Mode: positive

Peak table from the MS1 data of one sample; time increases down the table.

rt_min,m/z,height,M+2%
4.77,596.174,4.3e1,-
4.78,552.307,1.9e1,-
4.79,130.966,4.5e1,-
4.79,186.959,2.8e1,-
4.80,141.962,4.8e1,-
4.81,207.066,2.8e1,-
4.82,394.201,1.8e1,-
4.83,758.019,5.4e1,-
4.84,833.223,4.4e1,-
4.84,834.206,1.8e1,-
4.85,147.046,5.9e1,-
4.85,800.227,5.5e1,-
4.85,823.212,4.7e1,-
4.85,1602.455,4.5e1,-
4.85,112.015,1.7e1,-
4.85,1572.437,8.1e1,-
4.85,799.183,3.9e1,-
4.86,782.662,2.7e1,-
4.87,1594.325,5.1e1,-
4.87,1564.346,3.9e1,-
4.87,1265.350,2.7e1,-
4.87,813.184,2.5e1,-
4.88,1263.359,6.2e1,-
4.88,793.188,5.7e1,-
4.88,797.664,4.7e1,-
4.88,785.199,3.3e1,-
4.88,433.124,1.8e1,-
4.89,413.065,3.5e1,-
4.90,649.083,3.0e1,-
4.90,414.062,2.6e1,-
4.92,111.985,2.1e1,-
4.93,463.126,6.9e1,-
4.94,712.244,3.2e1,-
4.95,677.211,7.7e1,-
4.96,579.167,7.0e1,-
4.96,495.127,4.8e1,-
4.96,580.177,2.8e1,-
4.97,355.119,8.5e1,-
4.97,182.191,6.9e1,-
5.00,113.965,5.7e1,-
5.00,624.278,5.6e1,-
5.00,690.209,2.6e1,-
5.01,546.118,2.5e1,-
5.01,186.957,2.2e1,-
5.01,672.202,4.3e1,-
5.01,189.094,3.9e1,-
5.03,207.104,4.2e1,-
5.04,701.172,4.3e1,-
5.04,534.213,3.1e1,-
5.05,141.960,3.4e1,-
5.06,331.086,4.8e1,-
5.07,589.192,4.3e1,-
5.09,158.961,8.1e1,-
5.09,102.091,1.7e1,-
5.10,839.070,2.9e1,-
5.11,447.185,8.1e1,-
5.11,479.124,3.2e1,-
5.11,145.050,2.7e1,-
5.12,177.057,2.8e1,-
5.12,838.750,3.7e1,-
5.12,351.073,3.4e1,-
5.12,358.270,3.0e1,-
5.13,552.258,7.1e1,-
5.13,569.192,4.6e1,-
5.14,596.161,3.2e1,-
5.16,393.206,4.7e1,-
5.16,158.003,2.0e1,-
5.17,588.323,7.2e1,-
5.17,640.202,3.3e1,-
5.18,639.189,8.0e1,-
5.18,799.178,3.6e1,-
5.19,503.200,4.4e1,-
5.20,477.285,5.7e1,-
5.20,433.257,2.5e1,-
5.21,655.188,2.7e1,-
5.23,209.157,3.1e1,-
5.23,155.000,1.9e1,-
5.23,401.166,3.4e1,-
5.23,105.034,3.2e1,-
5.23,123.045,2.9e1,-
5.26,891.186,4.5e1,-
5.27,149.032,3.5e1,-
5.27,538.255,1.7e1,-
5.28,525.124,4.1e1,-
5.29,757.192,5.7e1,-
5.29,1477.380,2.6e1,-
5.29,1531.314,5.2e1,-
5.29,590.073,2.3e1,-
5.30,592.055,5.2e1,-
5.30,509.127,2.6e1,-
5.30,546.052,1.9e1,-
5.30,741.176,1.7e1,-
5.31,956.244,4.7e1,-
5.31,469.049,3.4e1,-
5.33,515.143,4.5e1,-
5.34,507.120,5.7e1,-
5.34,141.962,4.7e1,-
5.34,112.019,2.0e1,-
5.34,351.074,6.7e1,-
5.34,130.967,4.6e1,-
5.34,801.226,2.7e1,-
5.35,149.133,3.8e1,-
5.36,195.142,8.5e1,-
5.36,159.122,1.9e1,-
5.38,158.003,2.2e1,-
5.39,113.964,5.9e1,-
5.39,837.280,3.3e1,-
5.40,835.272,7.3e1,-
5.40,520.232,7.5e1,-
5.40,449.109,2.3e1,-
5.43,684.203,2.4e1,-
5.43,115.968,1.7e1,-
5.44,775.213,5.1e1,-
5.45,186.958,3.4e1,-
5.46,660.212,3.4e1,-
5.46,685.170,2.7e1,-
5.47,283.155,5.7e1,-
5.47,112.016,1.8e1,-
5.47,115.963,1.7e1,-
5.48,175.149,5.0e1,-
5.48,392.256,2.7e1,-
5.48,510.155,1.8e1,-
5.49,441.203,3.1e1,-
5.52,771.220,4.4e1,-
5.52,141.962,4.1e1,-
5.53,671.200,7.0e1,-
5.53,759.218,6.2e1,-
5.53,130.969,4.5e1,-
5.53,736.227,3.8e1,-
5.53,177.059,2.6e1,-
5.53,680.194,2.0e1,-
5.54,609.271,2.6e1,-
5.54,112.020,2.1e1,-
5.55,128.950,4.0e1,-
5.55,641.184,2.2e1,-
5.56,715.192,6.5e1,-
5.56,802.228,4.0e1,-
5.56,285.172,3.7e1,-
5.56,835.269,6.2e1,-
5.56,434.248,2.2e1,-
5.59,271.191,3.5e1,-
5.60,497.206,3.9e1,-
5.61,130.968,5.0e1,-
5.61,112.964,1.9e1,-
5.63,468.236,6.8e1,-
5.63,186.958,2.6e1,-
5.65,493.135,5.6e1,-
5.65,563.285,5.0e1,-
5.65,249.115,1.8e1,-
5.66,186.962,3.3e1,-
5.67,804.245,2.7e1,-
5.67,115.970,2.1e1,-
5.68,141.962,6.3e1,-
5.68,419.157,4.4e1,-
5.68,437.160,4.4e1,-
5.69,659.183,4.8e1,-
5.71,739.186,6.3e1,-
5.71,741.203,5.5e1,-
5.72,769.205,2.9e1,-
5.72,491.124,1.7e1,-
5.72,579.133,7.3e1,-
5.72,768.317,2.3e1,-
5.73,112.017,2.2e1,-
5.75,111.980,1.7e1,-
5.78,186.956,3.1e1,-
5.78,1314.697,1.9e1,-
5.79,451.259,2.7e1,-
5.79,666.222,2.3e1,-
5.81,271.194,3.7e1,-
5.82,128.953,5.3e1,-
5.83,759.215,2.4e1,-
5.84,141.962,5.8e1,-
5.85,141.960,5.7e1,-
5.88,1310.649,2.4e1,-
5.89,493.129,1.8e1,-
5.89,237.959,6.7e1,-
5.89,329.984,6.7e1,-
5.89,139.041,6.2e1,-
5.90,121.031,3.3e1,-
5.93,1137.165,6.2e1,-
5.93,358.144,4.3e1,-
5.93,690.213,2.1e1,-
5.94,341.134,2.4e1,-
5.94,1492.213,1.7e1,-
5.94,1704.699,8.0e1,-
5.96,112.013,2.7e1,-
5.96,158.005,1.7e1,-
5.97,688.196,1.8e1,-
5.98,100.508,1.7e1,-
6.00,282.060,3.0e1,-
6.03,422.221,2.3e1,-
6.03,145.934,2.0e1,-
6.04,631.171,6.6e1,-
6.05,599.130,2.5e1,-
6.05,111.983,2.3e1,-
6.05,469.121,7.0e1,-
6.05,353.088,5.5e1,-
6.08,115.966,2.0e1,-
6.10,509.150,1.8e1,-
6.11,111.987,1.9e1,-
